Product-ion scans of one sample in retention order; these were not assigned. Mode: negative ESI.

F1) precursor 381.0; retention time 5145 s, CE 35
[362.9:100]
[363.5:84]
[362.2:58]
[344.6:33]
[336.6:28]
[335.0:22]
[286.4:21]
[289.1:17]
[324.4:17]
[303.4:15]
[345.2:15]
[353.2:14]
[337.2:14]
[361.3:12]

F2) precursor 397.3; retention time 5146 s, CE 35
[379.1:100]
[343.4:85]
[251.1:50]
[353.5:42]
[351.4:32]
[380.0:30]
[325.4:26]
[335.2:23]
[339.2:17]
[249.0:16]
[377.3:16]
[361.7:14]
[359.4:14]
[265.1:13]

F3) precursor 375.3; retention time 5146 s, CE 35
[357.3:100]
[329.2:20]
[343.3:15]
[339.3:8]
[331.1:7]
[321.7:6]
[355.2:6]
[341.1:6]
[257.0:5]
[358.2:5]
[159.0:5]
[281.4:4]
[117.3:4]
[175.1:4]

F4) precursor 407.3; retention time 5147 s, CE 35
[389.3:100]
[343.3:10]
[311.0:5]

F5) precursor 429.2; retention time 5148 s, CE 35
[411.1:100]
[341.4:92]
[343.1:80]
[339.3:78]
[385.0:62]
[355.4:62]
[263.5:45]
[383.3:39]
[410.4:39]
[393.1:38]
[412.0:36]
[375.6:28]
[315.1:26]
[370.7:24]

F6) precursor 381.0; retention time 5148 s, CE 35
[363.3:100]
[313.4:71]
[362.3:67]
[334.8:46]
[301.4:30]
[337.2:28]
[336.0:27]
[365.3:25]
[231.0:21]
[345.5:21]
[353.2:18]
[350.1:16]
[309.2:16]
[293.3:15]

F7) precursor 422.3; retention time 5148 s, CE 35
[358.3:100]
[375.9:44]
[340.4:43]
[326.1:25]
[404.6:15]
[422.1:14]
[378.8:14]
[400.2:12]
[354.8:11]
[376.7:11]
[395.2:9]
[386.1:9]
[154.8:8]
[403.9:8]

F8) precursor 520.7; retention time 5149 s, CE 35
[474.3:100]
[502.4:85]
[484.2:62]
[503.5:59]
[485.2:45]
[476.6:43]
[482.2:41]
[475.4:34]
[477.4:29]
[504.6:23]
[266.2:21]
[467.2:17]
[446.3:17]
[279.2:17]

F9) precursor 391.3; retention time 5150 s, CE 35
[345.3:100]
[373.4:43]
[327.3:12]
[337.3:9]

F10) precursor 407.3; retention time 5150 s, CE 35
[389.4:100]
[343.3:9]

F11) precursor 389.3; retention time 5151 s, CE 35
[371.3:100]
[372.4:14]
[373.4:13]
[343.3:10]

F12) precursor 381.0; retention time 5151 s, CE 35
[363.1:100]
[313.3:80]
[363.8:20]
[297.2:20]
[336.1:17]
[365.3:17]
[337.5:15]
[319.6:13]
[360.8:11]
[353.3:10]
[118.9:10]
[345.3:10]
[301.2:10]
[288.0:9]

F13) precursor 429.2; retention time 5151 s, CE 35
[341.4:100]
[339.4:86]
[383.2:56]
[393.0:54]
[410.9:47]
[325.3:45]
[343.0:44]
[411.8:42]
[413.1:31]
[382.0:29]
[327.2:28]
[385.1:26]
[377.4:19]
[385.9:18]

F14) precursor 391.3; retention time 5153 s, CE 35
[345.2:100]
[373.3:46]
[327.3:17]

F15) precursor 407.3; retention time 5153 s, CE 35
[389.3:100]
[343.3:6]

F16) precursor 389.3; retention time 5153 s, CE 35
[371.3:100]
[372.2:18]
[373.4:9]
[343.1:7]

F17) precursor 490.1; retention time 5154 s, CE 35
[454.2:100]
[472.5:4]

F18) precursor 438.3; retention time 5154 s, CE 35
[420.1:100]
[403.6:94]
[421.0:85]
[382.0:60]
[393.0:59]
[419.2:54]
[392.1:50]
[400.1:35]
[327.2:34]
[402.3:33]
[212.2:33]
[429.0:30]
[371.1:25]
[305.1:24]

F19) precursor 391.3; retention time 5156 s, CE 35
[345.3:100]
[373.3:46]
[327.4:10]
[371.2:6]
[375.4:6]

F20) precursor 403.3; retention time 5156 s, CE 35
[357.2:100]
[387.4:79]
[339.4:64]
[385.5:64]
[384.9:55]
[359.4:33]
[343.3:16]
[293.2:16]
[369.3:14]
[345.4:11]
[246.8:10]
[333.4:9]
[175.3:9]
[317.2:8]

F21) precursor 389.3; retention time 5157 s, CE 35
[371.3:100]
[373.4:15]
[372.3:12]
[343.3:8]

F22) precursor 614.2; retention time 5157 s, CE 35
[605.9:100]
[567.1:83]
[569.2:70]
[570.3:61]
[545.7:58]
[557.1:57]
[541.7:45]
[596.4:44]
[577.7:43]
[388.4:42]
[595.6:39]
[471.3:39]
[360.1:37]
[568.3:37]

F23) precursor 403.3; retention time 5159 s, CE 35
[357.2:100]
[339.3:81]
[385.2:67]
[387.3:42]
[359.4:19]
[291.1:7]
[149.0:7]
[267.4:5]
[271.1:4]
[313.2:4]

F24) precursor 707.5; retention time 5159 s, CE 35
[279.3:100]
[277.3:95]
[690.2:15]
[547.2:14]
[643.3:13]
[689.0:12]
[447.4:11]
[671.7:11]
[663.1:10]
[445.6:10]
[660.8:8]
[644.3:7]
[665.3:6]
[670.7:6]

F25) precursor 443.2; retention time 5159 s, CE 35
[387.4:100]
[353.4:57]
[397.4:39]
[335.3:31]
[389.4:25]
[425.1:25]
[399.5:22]
[413.1:19]
[269.3:18]
[425.9:17]
[381.5:15]
[375.0:14]
[223.2:13]
[390.4:13]

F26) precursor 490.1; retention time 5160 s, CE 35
[454.3:100]
[471.4:11]
[472.3:10]
[444.3:5]
[446.0:5]

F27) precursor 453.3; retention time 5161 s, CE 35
[407.4:100]
[435.1:6]

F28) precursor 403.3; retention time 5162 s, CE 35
[385.1:100]
[339.4:56]
[357.2:53]
[387.4:34]
[367.0:9]
[335.2:6]
[363.4:6]
[359.4:6]
[360.7:5]

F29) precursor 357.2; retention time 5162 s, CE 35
[339.3:100]
[341.3:13]
[323.3:9]
[215.1:5]
[229.1:5]
[285.2:5]
[315.4:4]
[257.2:4]
[297.4:4]

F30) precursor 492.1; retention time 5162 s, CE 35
[456.3:100]
[454.3:47]
[455.3:23]
[445.5:12]
[446.3:9]
[473.6:5]
[462.3:4]

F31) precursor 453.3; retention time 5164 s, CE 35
[407.4:100]
[435.1:8]

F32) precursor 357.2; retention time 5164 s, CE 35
[339.2:100]
[323.3:19]
[341.4:12]
[285.3:6]
[297.2:6]
[243.3:5]
[315.2:5]
[229.3:5]
[201.2:4]

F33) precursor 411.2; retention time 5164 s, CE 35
[339.4:100]
[357.4:65]
[368.1:61]
[367.1:56]
[392.7:37]
[393.5:28]
[391.4:23]
[411.0:19]
[353.0:18]
[395.3:16]
[309.4:12]
[390.2:11]
[322.2:11]
[247.0:11]

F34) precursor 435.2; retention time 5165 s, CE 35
[399.4:100]
[417.5:74]
[416.8:56]
[257.2:35]
[392.8:35]
[391.3:33]
[371.4:32]
[389.2:30]
[435.0:28]
[353.2:26]
[354.1:24]
[394.2:23]
[261.4:21]
[407.4:19]

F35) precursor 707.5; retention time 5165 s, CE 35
[279.2:100]
[277.3:77]
[689.7:41]
[661.6:26]
[429.5:20]
[445.2:16]
[690.4:15]
[684.9:12]
[447.5:11]
[671.1:11]
[679.3:9]
[663.3:6]
[699.8:5]
[677.1:5]

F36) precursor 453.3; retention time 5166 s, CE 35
[407.4:100]
[435.0:6]

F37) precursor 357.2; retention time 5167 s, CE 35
[339.3:100]
[341.3:18]
[323.4:13]
[285.3:7]
[299.1:6]
[271.2:4]

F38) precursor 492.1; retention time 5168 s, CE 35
[456.3:100]
[454.2:51]
[455.3:17]
[475.3:5]

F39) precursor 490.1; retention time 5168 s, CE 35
[454.2:100]
[471.7:6]
[443.5:5]

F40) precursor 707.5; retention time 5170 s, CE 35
[277.4:100]
[279.3:62]
[688.9:60]
[699.3:20]
[661.4:16]
[671.0:16]
[657.2:12]
[542.8:12]
[653.8:11]
[647.9:9]
[348.3:8]
[691.1:8]
[608.6:7]
[644.9:7]

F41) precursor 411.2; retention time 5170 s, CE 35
[393.3:100]
[339.4:93]
[392.3:88]
[395.1:73]
[365.2:35]
[352.9:33]
[357.4:26]
[391.2:23]
[367.4:20]
[343.4:16]
[337.2:15]
[255.1:10]
[394.2:8]
[285.3:7]

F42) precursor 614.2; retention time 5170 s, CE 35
[570.9:100]
[595.5:80]
[598.2:68]
[567.7:63]
[605.9:58]
[553.7:58]
[558.8:58]
[224.0:56]
[546.9:48]
[583.3:44]
[537.6:37]
[613.9:35]
[415.1:33]
[359.7:32]

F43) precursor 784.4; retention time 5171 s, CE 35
[454.3:100]
[455.3:70]
[749.6:19]
[767.5:9]
[439.4:8]
[748.6:5]

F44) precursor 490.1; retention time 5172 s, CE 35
[456.4:100]
[454.2:42]
[455.4:41]
[445.4:10]
[474.7:10]
[473.6:7]

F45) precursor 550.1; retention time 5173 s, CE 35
[454.2:100]
[219.9:82]
[514.0:29]
[201.9:22]
[533.1:19]
[531.8:15]
[506.4:11]
[295.2:10]
[535.4:10]
[383.9:9]
[512.5:8]
[514.7:8]
[505.6:7]
[496.4:4]

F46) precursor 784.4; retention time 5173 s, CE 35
[454.2:100]
[455.4:48]
[748.9:18]
[767.1:18]
[439.3:6]
[768.1:5]

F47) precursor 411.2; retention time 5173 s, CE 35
[339.4:100]
[367.1:51]
[357.4:38]
[365.4:21]
[393.4:21]
[391.6:21]
[392.4:16]
[250.8:13]
[376.0:10]
[349.3:10]
[383.2:9]
[395.3:9]
[227.3:8]
[321.3:6]

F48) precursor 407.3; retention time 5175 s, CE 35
[389.4:100]
[343.4:7]

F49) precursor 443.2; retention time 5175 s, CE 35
[387.4:100]
[389.4:33]
[353.4:25]
[399.3:21]
[407.5:20]
[339.3:19]
[425.4:19]
[337.3:16]
[424.6:14]
[370.9:13]
[335.3:12]
[405.4:11]
[397.1:11]
[426.0:11]

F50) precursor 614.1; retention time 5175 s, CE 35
[567.7:100]
[570.2:62]
[596.4:36]
[525.4:34]
[594.7:31]
[604.8:27]
[487.1:27]
[405.6:23]
[533.2:19]
[555.9:19]
[552.5:18]
[577.7:16]
[595.7:15]
[578.4:14]

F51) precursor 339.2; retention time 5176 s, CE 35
[321.3:100]
[323.3:22]
[183.0:11]
[322.0:8]
[184.1:6]

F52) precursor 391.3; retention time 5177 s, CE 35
[345.2:100]
[373.3:51]
[327.5:24]
[337.2:7]
[375.4:6]
[346.9:5]
[299.4:5]
[374.2:4]
[347.5:4]

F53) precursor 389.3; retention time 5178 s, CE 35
[371.3:100]
[372.4:17]
[373.4:13]
[343.1:6]

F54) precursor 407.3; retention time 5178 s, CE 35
[389.3:100]
[343.3:9]

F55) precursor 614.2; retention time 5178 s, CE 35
[568.1:100]
[614.6:84]
[596.0:69]
[525.0:61]
[545.7:55]
[605.0:54]
[595.4:47]
[538.8:40]
[552.3:39]
[578.0:37]
[596.9:35]
[519.8:21]
[567.2:20]
[569.2:19]

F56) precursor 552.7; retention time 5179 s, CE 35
[221.8:100]
[456.2:62]
[535.5:30]
[457.2:30]
[514.2:23]
[534.7:19]
[203.8:13]
[516.3:12]
[471.0:12]
[454.1:11]
[497.9:11]
[506.2:9]
[491.5:9]
[179.8:8]

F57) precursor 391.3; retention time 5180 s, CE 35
[345.2:100]
[373.3:38]
[327.4:24]
[337.3:10]
[375.4:5]

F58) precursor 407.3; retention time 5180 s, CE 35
[389.4:100]
[343.4:8]

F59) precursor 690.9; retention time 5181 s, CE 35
[672.8:100]
[673.6:94]
[644.8:92]
[661.9:55]
[623.1:47]
[647.8:44]
[690.7:28]
[625.8:25]
[685.1:20]
[653.7:17]
[313.7:16]
[411.6:12]
[591.2:11]
[538.2:10]

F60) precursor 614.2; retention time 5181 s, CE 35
[542.0:100]
[595.4:85]
[570.4:65]
[568.2:52]
[596.4:51]
[578.4:50]
[614.0:46]
[605.5:31]
[564.1:24]
[264.2:23]
[597.2:22]
[410.3:20]
[369.1:16]
[530.2:15]

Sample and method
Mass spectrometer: LTQ-FT (Thermo Fisher Scientific)
Run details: a blank or control run
Dataset: LC-MS analysis of parsley
